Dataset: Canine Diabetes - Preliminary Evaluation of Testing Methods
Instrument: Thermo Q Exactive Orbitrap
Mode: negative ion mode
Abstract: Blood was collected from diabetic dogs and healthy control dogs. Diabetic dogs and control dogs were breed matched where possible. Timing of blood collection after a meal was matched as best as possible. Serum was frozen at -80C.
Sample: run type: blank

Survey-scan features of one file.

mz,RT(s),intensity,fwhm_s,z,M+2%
390.8778,35,2.9e4,3,-,-
189.9314,35,2.8e4,2,-,-
246.9581,35,2.6e4,3,-,-
196.9070,35,7.9e4,3,-,-
178.9491,35,6.7e4,3,-,-
350.8905,35,5.4e4,3,-,-
244.8920,35,5.2e4,2,-,-
288.9364,35,4.9e4,2,-,-
266.9449,35,4.7e4,2,-,-
524.8627,35,4.2e4,3,-,-
156.9297,35,4.2e4,3,-,-
198.9040,35,4.2e4,2,-,-
450.8409,35,4.1e4,3,-,-
330.8929,35,4.1e4,2,-,-
186.9172,35,3.0e4,5,-,-
207.9311,35,2.8e4,3,-,-
154.9141,35,2.6e4,2,-,-
208.9168,36,7.8e4,4,-,-
154.9331,36,7.6e4,2,-,-
146.9234,36,7.2e4,3,-,-
130.9836,36,6.0e4,3,-,-
318.8706,36,4.3e4,3,-,-
148.9495,36,4.3e4,3,-,-
346.8877,36,4.1e4,3,-,-
192.9284,36,4.1e4,3,-,-
352.9310,36,3.7e4,3,-,-
182.8967,36,3.0e4,4,-,-
156.8951,36,2.9e4,4,-,-
166.9578,36,2.8e4,2,-,-
148.9187,36,2.8e4,2,-,-
108.9885,36,2.7e4,2,-,-
138.8601,36,6.7e4,2,-,-
223.7981,36,6.0e4,3,-,-
144.9441,36,4.3e4,4,-,-
263.9390,36,4.1e4,4,-,-
221.8003,36,4.1e4,2,-,-
225.7957,36,3.8e4,2,-,-
212.9676,36,3.0e4,4,-,-
110.9428,36,3.0e4,2,-,-
234.7614,36,2.9e4,2,-,-
118.9657,36,3.4e4,5,-,-
226.9275,36,3.4e4,3,-,-
203.9829,36,3.3e4,30,-,-
372.9004,36,2.9e4,3,-,-
186.8864,36,2.7e4,2,-,-
294.8847,36,2.4e4,2,-,-
255.8220,36,3.9e4,3,-,-
108.9354,36,2.9e4,2,-,-
252.9061,36,3.4e4,3,-,-
177.9205,36,2.6e4,2,-,-
257.8191,37,3.9e4,3,-,-
178.9836,37,1.7e5,2,-,-
117.0192,37,3.4e4,4,-,-
230.8988,37,3.1e4,2,-,-
328.9078,37,6.1e4,3,-,-
232.9144,37,5.6e4,4,-,-
254.8845,37,5.1e4,4,-,-
330.9237,37,4.9e4,4,-,-
366.8605,37,4.2e4,2,-,-
148.9437,38,1.4e5,5,-,-
284.9174,38,9.3e4,5,-,-
89.0750,38,8.1e4,1,-,-
530.8809,38,6.7e4,1,-,-
256.9001,38,6.5e4,2,-,-
642.8593,38,3.9e4,1,-,-
320.9241,38,3.0e4,1,-,-
118.9515,38,3.0e4,2,-,-
456.8574,38,2.7e4,2,-,-
125.8999,38,1.1e5,5,-,-
258.9151,38,7.9e4,8,-,-
111.9734,38,7.6e4,4,-,-
88.8993,38,5.9e4,2,-,-
352.9050,38,5.7e4,2,-,-
182.9211,38,5.0e4,1,-,-
229.9634,38,4.4e4,5,-,-
442.8704,38,3.2e4,2,-,-
368.8894,38,2.8e4,1,-,-
260.9202,38,2.7e4,1,-,-
127.8973,38,2.6e4,2,-,-
166.9079,38,2.6e4,3,-,-
90.9803,38,2.4e4,5,-,-
324.8874,38,5.8e4,3,-,-
374.8868,38,5.5e4,1,-,-
226.9663,38,5.3e4,3,-,-
370.9013,38,3.8e4,2,-,-
574.8420,38,3.1e4,3,-,-
289.9506,38,2.7e4,2,-,-
323.9584,38,2.4e4,3,-,-
116.9344,38,1.5e5,2,-,-
202.9695,38,1.4e5,4,-,-
380.9295,38,1.1e5,3,-,-
378.8884,38,1.1e5,2,-,-
184.9702,38,1.1e5,3,-,-
537.9004,38,9.8e4,3,-,-
326.9030,38,9.7e4,3,-,-
372.8918,38,7.6e4,3,-,-
582.8873,38,7.0e4,1,-,-
280.9060,38,7.0e4,3,-,-
254.9271,38,6.8e4,3,-,-
306.9012,38,6.4e4,3,-,-
238.9134,38,6.0e4,3,-,-
348.8933,38,5.4e4,3,-,-
650.8755,38,5.3e4,2,-,-
335.9279,38,5.3e4,3,-,-
576.8529,38,4.9e4,2,-,-
362.9198,38,4.9e4,3,-,-
225.9665,38,4.6e4,3,-,-
113.9808,38,4.3e4,2,-,-
390.9010,38,3.7e4,2,-,-
568.8364,38,2.8e4,1,-,-
296.8903,38,2.8e4,3,-,-
376.9028,38,1.5e5,3,-,-
514.8609,38,1.1e5,2,1,-
514.8951,38,1.1e5,2,-,-
358.9476,38,1.0e5,3,-,-
155.9914,38,8.5e4,3,-,-
199.9812,38,8.0e4,3,-,-
694.8796,38,4.7e4,2,-,-
370.8751,38,4.5e4,2,-,-
804.8107,38,3.6e4,1,-,-
506.8467,38,3.2e4,2,-,-
311.9587,38,2.6e4,2,-,-
394.8619,38,2.5e4,2,-,-
195.9863,38,2.4e4,1,-,-
446.8752,39,1.6e5,2,1,-
580.8665,39,1.3e5,2,1,-
722.8575,39,1.3e5,1,-,-
578.8702,39,1.1e5,2,-,-
720.8414,39,8.5e4,1,1,-
790.8442,39,8.4e4,1,1,-
462.8786,39,7.8e4,2,-,-
760.8533,39,7.2e4,2,-,-
602.8473,39,7.2e4,2,-,-
582.8498,39,7.0e4,2,-,-
670.8515,39,6.8e4,2,-,-
140.9806,39,6.6e4,3,-,-
788.8298,39,6.0e4,1,-,-
858.8310,39,5.4e4,1,-,-
508.8695,39,5.3e4,2,-,-
692.8365,39,4.4e4,2,1,-
860.8488,39,4.3e4,1,-,-
856.8165,39,4.2e4,1,-,-
716.8402,39,4.1e4,1,-,-
650.8350,39,4.1e4,1,-,-
926.8205,39,3.9e4,1,-,-
782.8283,39,3.5e4,2,-,-
784.8031,39,3.2e4,1,-,-
274.9398,39,3.2e4,2,-,-
928.8355,39,3.1e4,1,-,-
600.8424,39,2.7e4,1,-,-
666.8418,39,2.4e4,1,-,-
425.9234,39,1.6e5,3,1,-
292.9511,39,1.5e5,3,-,-
604.8747,39,1.5e5,1,-,-
510.8838,39,1.4e5,2,-,-
490.8661,39,1.3e5,2,1,-
652.8540,39,1.2e5,2,1,-
444.8910,39,1.2e5,2,-,-
792.8602,39,1.1e5,1,-,-
512.8792,39,9.0e4,2,-,-
672.8604,39,8.2e4,1,-,-
646.8554,39,6.9e4,2,-,-
398.8935,39,6.4e4,2,-,-
534.8688,39,6.2e4,2,-,-
129.9757,39,5.6e4,3,-,-
250.9423,39,5.3e4,3,-,-
447.9068,39,5.1e4,2,-,-
167.9913,39,4.8e4,3,-,-
474.8960,39,4.8e4,2,-,-
740.8453,39,4.7e4,1,-,-
438.8640,39,4.4e4,2,-,-
644.8356,39,4.2e4,1,-,-
596.8370,39,4.1e4,1,-,-
786.8196,39,3.4e4,2,-,-
668.8287,39,3.3e4,1,-,-
97.0116,39,3.2e4,3,-,-
712.8214,39,3.1e4,1,-,-
512.8460,39,3.0e4,1,-,-
300.9740,39,2.9e4,2,-,-
528.8504,39,2.9e4,2,-,-
736.8106,39,2.7e4,1,-,-
253.9894,39,2.6e4,3,-,-
128.9597,39,1.5e5,3,-,-
394.8908,39,1.4e5,3,-,-
330.9059,39,1.3e5,2,-,-
336.9412,39,1.1e5,3,-,-
244.9289,39,9.4e4,6,-,-
664.8483,39,8.2e4,2,-,-
466.8818,39,7.3e4,2,-,-
558.8845,39,7.1e4,2,-,-
232.9442,39,6.0e4,3,-,-
206.9522,39,5.9e4,3,-,-
464.8664,39,4.5e4,2,-,-
396.8761,39,4.5e4,2,-,-
350.8969,39,4.3e4,2,-,-
808.8313,39,4.3e4,1,-,-
445.8680,39,4.2e4,1,-,-
538.9022,39,4.1e4,2,-,-
470.8942,39,3.8e4,2,-,-
738.8298,39,3.5e4,1,-,-
